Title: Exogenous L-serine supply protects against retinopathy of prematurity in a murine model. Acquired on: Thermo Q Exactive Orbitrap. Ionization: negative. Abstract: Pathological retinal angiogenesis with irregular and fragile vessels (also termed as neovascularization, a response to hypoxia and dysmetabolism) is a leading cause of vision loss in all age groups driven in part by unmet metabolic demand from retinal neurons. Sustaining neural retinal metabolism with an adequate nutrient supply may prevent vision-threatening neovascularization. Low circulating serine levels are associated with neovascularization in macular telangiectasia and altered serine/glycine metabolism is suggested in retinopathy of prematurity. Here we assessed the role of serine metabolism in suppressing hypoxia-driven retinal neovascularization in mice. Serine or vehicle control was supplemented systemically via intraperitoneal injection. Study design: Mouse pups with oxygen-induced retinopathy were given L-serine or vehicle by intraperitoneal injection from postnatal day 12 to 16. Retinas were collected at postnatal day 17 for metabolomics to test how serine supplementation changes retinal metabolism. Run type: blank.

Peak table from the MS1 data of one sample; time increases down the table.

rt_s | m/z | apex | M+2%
999 | 400.8705 | 9.7e3 | -
999 | 321.8128 | 9.3e3 | -
999 | 454.8116 | 9.3e3 | -
999 | 369.8368 | 8.7e3 | -
999 | 175.9355 | 8.6e3 | -
999 | 78.3540 | 8.4e3 | -
999 | 408.9297 | 8.3e3 | -
999 | 360.8126 | 8.0e3 | -
999 | 279.6681 | 7.8e3 | -
999 | 337.1830 | 7.7e3 | -
999 | 400.8055 | 7.5e3 | -
999 | 196.9086 | 7.3e3 | -
999 | 574.9614 | 7.3e3 | -
999 | 480.7927 | 7.0e3 | -
999 | 351.8670 | 6.6e3 | -
999 | 271.8572 | 6.4e3 | -
999 | 283.1361 | 6.2e3 | -
999 | 578.7484 | 6.1e3 | -
999 | 86.1878 | 6.1e3 | -
999 | 784.6335 | 5.9e3 | -
999 | 139.9974 | 5.8e3 | -
999 | 67.3335 | 5.5e3 | -
1000 | 139.0056 | 3.0e4 | -
1000 | 318.8718 | 2.8e4 | -
1000 | 544.7353 | 2.8e4 | -
1000 | 516.7457 | 2.0e4 | -
1000 | 740.6700 | 1.8e4 | -
1000 | 538.7171 | 1.8e4 | -
1000 | 538.7276 | 1.8e4 | -
1000 | 274.9525 | 1.7e4 | -
1000 | 274.8710 | 1.7e4 | -
1000 | 338.8155 | 1.6e4 | -
1000 | 323.1673 | 1.4e4 | -
1000 | 556.7661 | 1.4e4 | -
1000 | 294.8480 | 1.4e4 | -
1000 | 220.8796 | 1.4e4 | -
1000 | 123.0549 | 1.4e4 | -
1000 | 498.8186 | 1.3e4 | -
1000 | 294.9921 | 1.2e4 | -
1000 | 436.8916 | 1.1e4 | -
1000 | 399.7951 | 1.0e4 | -
1000 | 309.1518 | 1.0e4 | -
1000 | 249.8751 | 9.9e3 | -
1000 | 374.8141 | 9.4e3 | -
1000 | 462.3089 | 8.9e3 | -
1000 | 69.9176 | 8.7e3 | -
1000 | 255.8792 | 8.3e3 | -
1000 | 157.3130 | 7.6e3 | -
1000 | 176.9343 | 7.1e3 | -
1000 | 69.8913 | 7.1e3 | -
1000 | 84.5393 | 7.0e3 | -
1000 | 549.7120 | 6.9e3 | -
1000 | 226.5316 | 6.9e3 | -
1000 | 288.9483 | 6.1e3 | -
1000 | 388.8708 | 5.8e3 | -
1002 | 207.0107 | 2.0e4 | -
1002 | 338.8496 | 1.5e4 | -
1002 | 402.8131 | 1.1e4 | -
1002 | 224.8764 | 9.6e3 | -
1002 | 424.7855 | 7.8e3 | -
1002 | 396.7965 | 7.4e3 | -
1002 | 314.8470 | 5.4e3 | -
1002 | 183.0661 | 5.3e3 | -
1003 | 175.9451 | 2.0e4 | -
1003 | 265.1466 | 1.8e4 | -
1003 | 353.2143 | 1.1e4 | -
1003 | 149.0077 | 1.0e4 | -
1003 | 221.9405 | 8.8e3 | -
1003 | 293.1781 | 8.7e3 | -
1003 | 98.9630 | 7.8e3 | -
1003 | 188.0200 | 6.7e3 | -
1003 | 78.3852 | 6.3e3 | -
1003 | 97.9581 | 5.7e3 | -
1004 | 341.1945 | 2.2e4 | -
1004 | 254.9122 | 2.0e4 | -
1004 | 177.9016 | 2.0e4 | -
1004 | 101.0594 | 1.0e4 | -
1004 | 173.0077 | 9.8e3 | -
1004 | 322.8468 | 9.1e3 | -
1004 | 265.8713 | 8.2e3 | -
1004 | 295.1360 | 7.2e3 | -
1006 | 276.8375 | 3.3e4 | -
1006 | 270.9241 | 1.4e4 | -
1006 | 314.8788 | 1.2e4 | -
1006 | 550.7996 | 1.1e4 | -
1006 | 258.9489 | 9.1e3 | -
1006 | 604.6732 | 8.4e3 | -
1006 | 118.9972 | 7.9e3 | -
1006 | 109.9406 | 7.4e3 | -
1006 | 139.9366 | 7.1e3 | -
1006 | 440.7552 | 6.9e3 | -
1006 | 226.8728 | 5.5e3 | -
1007 | 432.7692 | 1.1e4 | -
1007 | 209.0290 | 1.0e4 | -
1007 | 260.9088 | 8.8e3 | -
1007 | 582.6817 | 8.5e3 | -
1007 | 157.3140 | 7.4e3 | -
1007 | 278.8444 | 7.0e3 | -
1007 | 314.8868 | 6.6e3 | -
1007 | 388.8187 | 5.8e3 | -
